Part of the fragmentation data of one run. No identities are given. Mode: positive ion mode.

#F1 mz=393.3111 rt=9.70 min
120.0788 4
123.1166 4
124.0919 5
134.0952 54
135.9330 5
159.0820 6
170.1066 7
184.1215 5
184.8937 9
195.1127 6
198.1362 5
199.1169 6
201.1357 5
209.1198 4
213.1271 7
218.9940 4
224.1551 11
225.1619 10
226.1611 5
227.1485 4
235.1419 6
241.1605 5
253.1562 14
267.1724 12
267.2143 6
268.1794 100
268.2433 5
269.1839 42
270.1895 5
297.2514 5
319.7939 4
322.2484 20
323.2557 8
334.1519 4
347.0834 5
393.3125 49

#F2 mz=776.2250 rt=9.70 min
167.0553 18
169.0471 4
184.0714 4
221.0810 4
223.0613 28
225.0408 17
239.0970 6
266.9957 5
268.9773 3
281.0509 15
285.0087 19
287.0092 6
297.0773 9
298.0720 4
299.0602 46
299.2502 8
300.0598 4
303.0171 7
341.0150 12
342.0132 7
355.0669 100
356.0665 32
357.0679 13
359.0261 40
360.0254 22
361.0196 9
371.0959 33
372.0899 4
373.0773 15
374.0758 4
415.0351 4
429.0855 19
430.0888 8
431.1005 4
446.1138 7
447.1114 4

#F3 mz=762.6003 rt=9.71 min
163.0765 6
184.0726 11
187.1406 5
255.0874 5
264.2642 44
265.2706 13
271.2802 5
272.8773 6
282.2749 73
283.2793 13
288.3543 6
300.2842 39
301.2898 7
310.3008 5
314.0947 5
317.1629 6
342.3015 5
372.3744 5
375.3015 6
484.4193 5
493.7883 5
495.0041 6
499.4371 5
564.5294 21
565.5272 9
573.5049 5
582.5394 100
583.5437 41
584.5526 14
586.9336 5
600.5522 17
601.5544 7
619.4111 5
699.5275 5
746.3578 6
760.5977 6

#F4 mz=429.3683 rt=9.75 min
81.0682 4
121.0991 5
135.0838 5
137.0900 4
139.0747 5
149.0932 13
159.1131 6
163.1088 13
163.1707 7
164.0857 3
164.1118 7
165.0895 100
166.0913 17
173.0931 9
173.1325 6
177.0894 21
177.1277 3
178.0944 7
186.1036 4
187.1100 5
191.1036 33
201.1294 7
203.1392 5
204.1172 3
205.1202 25
219.1372 11
229.2110 4
234.1541 5
247.1683 3
303.2284 6
311.2910 5
317.2456 4
359.2517 4
387.2276 4
401.3468 3
429.3658 9

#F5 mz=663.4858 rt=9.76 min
128.0305 1
150.1286 1
168.0024 1
183.1306 1
202.0110 1
203.9355 1
210.1235 1
296.2418 1
334.2342 3
357.1402 1
400.2809 1
403.2550 1
417.2528 1
421.2651 12
422.2684 2
423.2949 1
430.3223 1
435.2753 3
436.2741 1
439.2079 1
450.2519 1
496.1759 1
523.3224 1
530.4448 1
558.4485 3
576.4524 12
577.4688 5
578.4518 1
601.4853 1
619.4005 1
626.4213 1
645.4722 5
646.4830 2
647.4887 1
661.4486 1
663.4859 100

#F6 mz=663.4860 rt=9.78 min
110.0215 1
128.0310 6
145.9075 1
151.1450 1
159.1177 1
194.1518 1
204.9056 1
207.0978 1
241.1212 1
283.2554 1
300.2852 1
319.2854 1
335.2352 2
336.2365 1
341.1671 1
352.2445 2
393.2628 1
403.2511 1
419.1964 1
421.2614 20
422.2606 3
429.3311 1
530.4435 1
531.4438 1
555.3392 1
558.4402 1
576.3805 1
576.4554 11
577.4592 5
602.4785 1
633.4885 1
645.4757 2
646.4797 2
660.4813 1
660.5385 1
663.4849 100

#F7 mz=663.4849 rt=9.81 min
110.0205 1
128.0312 2
211.0360 1
334.2310 3
335.2353 1
403.2504 2
404.2545 1
421.2626 19
422.2626 4
435.2736 1
530.4566 1
531.4500 1
558.4464 2
559.4525 1
576.4515 18
577.4564 5
578.4725 1
594.5026 1
601.4826 1
602.4905 1
625.5079 1
645.4785 5
646.4791 2
663.4854 100

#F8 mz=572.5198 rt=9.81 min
95.0871 3
111.1148 3
190.0043 3
191.9920 2
240.2683 2
252.2663 13
253.2602 4
254.2404 2
254.2815 4
264.2655 46
265.2534 20
266.2516 5
270.2754 11
271.2776 2
272.2571 6
282.2748 100
283.2767 20
300.2847 39
301.2874 7
318.2984 4
507.4878 2
518.4799 3
536.4961 21
537.5071 7
538.5038 2
554.5112 37
555.5102 19
556.5154 4
572.5169 3

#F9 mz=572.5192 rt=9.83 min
110.0612 4
119.0223 4
135.1194 5
174.9898 4
185.1321 5
189.1681 5
190.9994 5
233.0482 4
252.2656 28
253.2719 7
264.2658 66
265.2504 24
270.2779 4
272.2596 12
273.2573 6
280.2573 5
282.2767 100
283.2826 32
290.2387 4
296.2653 5
300.2855 52
301.2917 10
310.3030 5
314.2588 4
457.3269 5
484.1794 5
490.0142 4
518.4825 9
519.4787 5
536.4927 28
537.4978 6
538.5269 4
554.5098 53
555.5148 27
556.5118 4
570.5545 5

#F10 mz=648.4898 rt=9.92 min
202.1219 10
216.1378 4
252.2631 5
335.1436 11
336.1498 18
337.1632 5
348.1491 7
349.1628 34
350.1671 16
351.1805 22
352.1872 12
362.1766 10
364.1832 31
365.1935 6
366.2077 5
376.1759 7
404.2134 17
405.2273 4
418.2313 5
419.2357 5
502.3145 4
570.4334 5
578.5078 19
579.4967 4
580.5333 5
586.4297 6
602.4456 5
612.4824 4
614.4521 22
615.4590 70
616.4538 24
630.4816 100
631.4840 38
632.4795 14
633.4786 8
634.4512 5

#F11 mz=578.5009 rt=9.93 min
179.0657 5
186.9893 7
263.2520 6
272.1017 5
280.2612 9
292.2463 6
298.2920 9
371.2347 6
383.1648 7
488.4775 6
519.5261 6
520.3638 9
562.5163 9
578.5048 100

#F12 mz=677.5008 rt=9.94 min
128.0293 2
284.8097 1
348.2471 2
417.2646 1
435.2758 13
436.2816 3
437.3045 1
545.4632 1
572.4546 2
573.4529 1
590.4700 12
591.4749 2
592.4691 1
615.5060 1
659.4901 4
660.4913 1
661.4971 1
677.5010 100

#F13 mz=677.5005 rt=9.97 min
128.0305 2
185.0492 1
308.2480 1
348.2479 4
373.2816 1
417.2740 1
418.2711 1
435.2776 19
436.2808 3
437.2806 1
544.4686 1
572.4607 1
573.4642 1
590.4701 19
591.4763 5
592.4723 2
615.4968 1
616.5243 1
659.4924 4
660.4887 2
661.4919 1
677.5016 100

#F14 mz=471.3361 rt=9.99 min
119.0436 9
133.0224 100
137.1287 8
190.0932 7
198.1803 5
288.2425 6
383.2895 31
427.2940 10
427.3304 6
471.3352 91

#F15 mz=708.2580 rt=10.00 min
317.0345 2
333.0630 3
383.0725 5
433.1133 3
435.1143 2
471.3350 3
612.1713 2
651.1960 10
667.2296 100
668.2316 35
669.2287 46
670.2228 12
671.2330 3
685.2346 9
686.2349 2
687.2447 4
708.2484 7

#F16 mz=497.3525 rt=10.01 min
133.0236 52
134.0232 9
162.9033 6
237.0894 5
240.0631 7
271.1313 5
409.2933 17
410.2992 21
459.2661 5
495.3717 6
495.5555 7
497.3508 100

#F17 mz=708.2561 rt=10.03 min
142.9438 3
151.1103 3
187.0545 4
189.1347 3
292.9151 4
299.0100 3
317.0247 4
366.0858 3
385.0787 3
416.0872 3
417.1131 6
433.1206 6
435.1177 4
472.3481 8
479.2584 3
484.7913 4
545.6948 3
547.1920 3
571.2524 4
590.2731 4
611.1671 4
613.1760 4
648.7736 3
651.1965 7
652.2048 8
653.2198 4
667.2328 100
668.2330 37
669.2250 75
670.2339 8
671.2122 6
685.2582 8
686.2708 6
687.2394 4
688.2369 3
708.2632 7

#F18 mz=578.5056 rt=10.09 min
152.0940 5
222.1116 6
293.9774 5
310.3461 5
324.2943 5
349.1463 14
558.5335 5
559.4933 5
576.4525 27
578.5059 100

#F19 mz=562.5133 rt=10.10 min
252.2659 11
262.2479 2
264.2652 100
265.2687 18
282.2753 13
283.2811 3

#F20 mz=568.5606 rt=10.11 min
100.1103 6
117.0932 7
127.0719 6
164.9339 6
187.9398 6
192.9919 8
212.2520 5
221.1465 6
238.9805 7
252.2628 6
254.2774 8
264.2639 20
266.2694 6
270.2727 9
282.2737 100
283.2819 35
284.2822 7
284.8092 7
286.8229 6
300.2886 89
301.2871 15
310.3060 20
311.3006 8
312.3237 37
328.3272 12
343.9500 6
351.9154 6
399.1187 5
466.0986 8
502.4870 6
550.5385 9
566.5004 6
566.5574 36
568.5582 35

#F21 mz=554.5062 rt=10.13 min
135.1134 2
163.1441 3
219.2073 3
252.2640 23
253.2703 7
264.2651 100
265.2680 19
266.2773 3
282.2751 26
283.2793 7
300.2850 4
312.2491 5
318.2956 3
506.4833 2
538.5129 4

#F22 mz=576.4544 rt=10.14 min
101.0711 2
164.1198 3
188.0275 2
192.0961 3
209.1171 2
229.1294 2
232.8766 2
241.0559 2
255.1194 2
264.0170 2
286.1208 2
291.2278 2
296.2483 2
334.2319 15
335.2353 3
343.2097 2
352.2373 2
411.0252 2
520.4182 2
573.2902 3
573.5977 3
576.4541 100

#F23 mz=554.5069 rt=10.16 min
93.0694 4
147.0359 4
225.0717 2
237.2168 2
252.2657 40
253.2705 7
264.2643 100
265.2702 25
266.2728 3
282.2758 40
283.2818 11
284.2955 5
300.2812 9
312.2518 4
485.3502 8
506.4739 2
518.4907 3
538.5115 4
551.3452 2

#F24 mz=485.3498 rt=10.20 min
119.0037 5
126.0766 5
133.0224 48
133.0630 5
134.0287 6
151.0308 8
174.0766 5
226.0493 4
317.1011 5
397.2996 11
398.3017 5
427.9894 6
485.3526 100

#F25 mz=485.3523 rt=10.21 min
90.9767 6
119.0049 21
133.0230 91
149.1341 5
173.0772 4
184.8934 6
187.0894 5
189.9488 5
227.1915 5
319.1065 5
397.3017 18
411.3294 8
485.3540 100

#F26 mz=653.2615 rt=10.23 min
119.0087 12
133.9716 2
188.9663 2
210.0691 2
217.0459 2
237.1410 3
248.1369 3
249.0591 2
269.9225 3
303.0844 3
368.9373 2
411.3275 4
412.3132 2
414.3611 3
415.3172 2
485.3541 100
486.3548 29
487.3649 3
585.2703 6
592.5178 13
593.5197 5
594.5428 5
595.3734 2
617.4410 5
618.4700 3
636.6089 3
650.4632 3
651.4433 2
651.4852 4

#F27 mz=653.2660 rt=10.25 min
104.9928 4
116.0701 6
118.9901 6
119.0075 19
153.0896 4
227.1424 4
235.1175 4
323.2841 4
341.2752 5
346.2837 5
353.1963 4
358.2385 5
359.2640 4
361.1992 6
411.3228 10
485.3528 100
486.3570 34
487.3496 9
585.2672 5
592.5252 35
593.5227 22
594.5209 7
650.6436 4

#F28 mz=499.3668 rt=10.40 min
123.0820 5
133.0206 41
133.0457 5
134.0263 5
151.0369 6
176.0696 5
189.0477 4
219.0389 4
292.1122 5
387.0502 4
411.3133 12
413.3844 4
499.3670 100

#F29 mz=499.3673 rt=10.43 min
87.0135 2
101.0667 3
124.0912 2
133.0224 94
133.0627 3
134.0280 3
159.0758 3
179.1001 3
304.2568 2
411.3130 17
412.3163 2
429.3154 4
499.3677 100

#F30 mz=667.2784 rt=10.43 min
122.0254 2
123.0782 3
133.0223 39
161.1249 3
232.9425 2
264.0517 3
299.2531 2
349.0996 2
411.3217 7
470.7950 3
496.3270 2
499.3674 100
500.3731 29
501.3792 6
513.3470 2
600.3008 4
612.4607 2

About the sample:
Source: Mus musculus
Acquired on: impact
This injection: material: caecum tissue; health: healthy; method: C18 RP-UHPLC, Bruker Maxis Impact, positive ESI; extract: methanol-water (1:1)
Dataset: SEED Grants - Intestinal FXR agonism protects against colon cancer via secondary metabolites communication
